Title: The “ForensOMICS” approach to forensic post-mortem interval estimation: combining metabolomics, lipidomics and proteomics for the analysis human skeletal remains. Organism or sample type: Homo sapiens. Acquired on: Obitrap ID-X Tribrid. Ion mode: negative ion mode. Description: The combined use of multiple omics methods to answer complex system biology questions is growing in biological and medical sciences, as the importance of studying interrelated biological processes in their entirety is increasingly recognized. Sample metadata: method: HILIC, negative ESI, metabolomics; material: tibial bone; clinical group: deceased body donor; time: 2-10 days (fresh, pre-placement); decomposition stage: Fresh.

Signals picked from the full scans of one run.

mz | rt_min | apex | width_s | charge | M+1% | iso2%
644.848 | 8.16 | 7.0e4 | 45 | - | - | -
635.534 | 8.16 | 6.8e4 | 5 | 1 | 35 | -
721.409 | 8.16 | 6.4e4 | 15 | - | - | -
630.444 | 8.16 | 3.0e4 | 5 | - | - | -
504.862 | 8.17 | 7.6e4 | 31 | - | - | -
578.866 | 8.17 | 7.4e4 | 47 | - | - | -
991.649 | 8.17 | 4.7e4 | 8 | - | - | -
878.552 | 8.17 | 4.1e4 | 17 | - | - | -
632.442 | 8.17 | 3.5e4 | 3 | - | - | -
582.878 | 8.18 | 1.5e5 | 47 | - | - | -
919.597 | 8.18 | 4.8e4 | 17 | - | - | -
712.835 | 8.18 | 4.6e4 | 45 | - | - | -
780.822 | 8.18 | 3.7e4 | 15 | - | - | -
512.876 | 8.18 | 3.4e4 | 13 | - | - | -
676.392 | 8.18 | 3.4e4 | 18 | - | - | -
714.841 | 8.18 | 3.0e4 | 10 | - | - | -
962.675 | 8.19 | 1.0e5 | 5 | 1 | 44 | -
610.539 | 8.19 | 9.6e4 | 13 | - | - | -
626.534 | 8.19 | 6.5e4 | 5 | 1 | 52 | -
886.459 | 8.19 | 4.1e4 | 18 | - | - | -
616.505 | 8.19 | 4.0e4 | 3 | - | - | -
931.720 | 8.19 | 3.5e4 | 7 | - | - | -
441.279 | 8.19 | 3.4e4 | 35 | - | - | -
683.504 | 8.19 | 3.0e4 | 19 | - | - | -
844.412 | 8.20 | 5.6e4 | 16 | 1 | 77 | -
747.426 | 8.20 | 4.1e4 | 23 | - | - | -
791.626 | 8.20 | 3.7e4 | 4 | - | - | -
483.326 | 8.21 | 1.3e5 | 58 | - | - | -
650.865 | 8.21 | 9.3e4 | 47 | - | - | -
605.334 | 8.21 | 5.0e4 | 20 | - | - | -
601.513 | 8.22 | 1.1e5 | 5 | - | - | -
600.510 | 8.23 | 4.4e4 | 12 | - | - | -
561.345 | 8.23 | 3.4e4 | 7 | - | - | -
726.542 | 8.23 | 3.4e4 | 5 | - | - | -
957.735 | 8.24 | 7.3e4 | 7 | 1 | 62 | -
874.574 | 8.24 | 6.4e4 | 5 | - | - | -
611.542 | 8.24 | 3.8e4 | 14 | - | - | -
636.823 | 8.24 | 2.8e4 | 13 | - | - | -
609.344 | 8.25 | 1.4e5 | 5 | 1 | 48 | 22
1014.706 | 8.25 | 1.3e5 | 6 | 1 | 70 | 21
720.407 | 8.25 | 9.2e4 | 35 | - | - | -
599.317 | 8.25 | 8.0e4 | 5 | 1 | 55 | 68
959.597 | 8.25 | 6.4e4 | 5 | - | - | -
421.278 | 8.25 | 3.7e4 | 66 | - | - | -
887.461 | 8.25 | 3.5e4 | 17 | - | - | -
440.284 | 8.25 | 2.9e4 | 19 | - | - | -
651.497 | 8.25 | 2.8e4 | 5 | - | - | -
889.597 | 8.25 | 2.8e4 | 5 | - | - | -
737.591 | 8.26 | 1.2e5 | 5 | 1 | 45 | -
762.454 | 8.26 | 6.5e4 | 18 | - | - | -
798.423 | 8.26 | 5.5e4 | 28 | - | - | -
815.636 | 8.26 | 3.7e4 | 6 | 1 | 61 | -
612.510 | 8.26 | 3.6e4 | 5 | - | - | -
530.368 | 8.27 | 1.4e5 | 34 | - | - | -
749.590 | 8.27 | 1.0e5 | 5 | 1 | 47 | -
819.612 | 8.27 | 7.5e4 | 5 | - | - | -
622.539 | 8.27 | 6.3e4 | 7 | 1 | 54 | -
709.361 | 8.27 | 4.8e4 | 23 | - | - | -
631.344 | 8.27 | 4.5e4 | 21 | - | - | -
791.604 | 8.27 | 4.0e4 | 5 | 1 | 48 | -
491.400 | 8.27 | 3.9e4 | 5 | - | - | -
1101.589 | 8.27 | 3.8e4 | 4 | 1 | 67 | -
697.407 | 8.27 | 3.0e4 | 35 | - | - | -
1169.575 | 8.27 | 3.0e4 | 3 | - | - | -
988.692 | 8.28 | 7.5e4 | 6 | 1 | 64 | -
821.612 | 8.28 | 6.3e4 | 12 | - | - | -
802.584 | 8.28 | 4.1e4 | 27 | - | - | -
377.242 | 8.28 | 3.4e4 | 9 | - | - | -
972.717 | 8.28 | 3.2e4 | 15 | - | - | -
841.471 | 8.28 | 2.8e4 | 27 | - | - | -
775.606 | 8.29 | 1.3e5 | 5 | 1 | 56 | -
1075.574 | 8.29 | 6.3e4 | 6 | 1 | 58 | -
1001.569 | 8.29 | 6.1e4 | 6 | 1 | 55 | -
1143.561 | 8.29 | 4.3e4 | 5 | - | - | -
1137.544 | 8.29 | 3.8e4 | 6 | - | - | -
997.559 | 8.29 | 3.4e4 | 5 | 1 | 59 | -
1065.544 | 8.29 | 2.8e4 | 3 | - | - | -
861.582 | 8.30 | 8.5e4 | 6 | 1 | 50 | 37
618.351 | 8.30 | 4.9e4 | 31 | - | - | -
900.588 | 8.30 | 4.5e4 | 5 | - | - | -
1196.783 | 8.30 | 4.4e4 | 5 | 1 | 66 | -
929.571 | 8.30 | 3.8e4 | 5 | 1 | 87 | -
488.321 | 8.30 | 3.3e4 | 26 | - | - | -
512.176 | 8.30 | 2.8e4 | 27 | - | - | -
793.597 | 8.31 | 1.5e5 | 6 | 1 | 52 | -
809.612 | 8.31 | 1.3e5 | 6 | 1 | 58 | -
743.600 | 8.31 | 1.2e5 | 5 | 1 | 39 | -
1007.587 | 8.31 | 1.1e5 | 5 | 1 | 56 | 19
933.582 | 8.31 | 9.7e4 | 5 | 1 | 67 | 20
831.595 | 8.31 | 5.5e4 | 5 | - | - | -
735.575 | 8.31 | 5.2e4 | 5 | 1 | 58 | -
535.383 | 8.31 | 4.4e4 | 21 | - | - | -
687.429 | 8.31 | 4.3e4 | 23 | - | - | -
1069.556 | 8.31 | 4.3e4 | 6 | 1 | 71 | -
733.438 | 8.31 | 6.9e4 | 33 | 1 | 20 | -
874.613 | 8.31 | 5.2e4 | 8 | 1 | 46 | -
589.445 | 8.31 | 3.1e4 | 3 | - | - | -
469.127 | 8.31 | 3.1e4 | 13 | - | - | -
700.443 | 8.32 | 3.3e4 | 35 | - | - | -
1121.587 | 8.33 | 7.7e4 | 5 | 1 | 65 | -
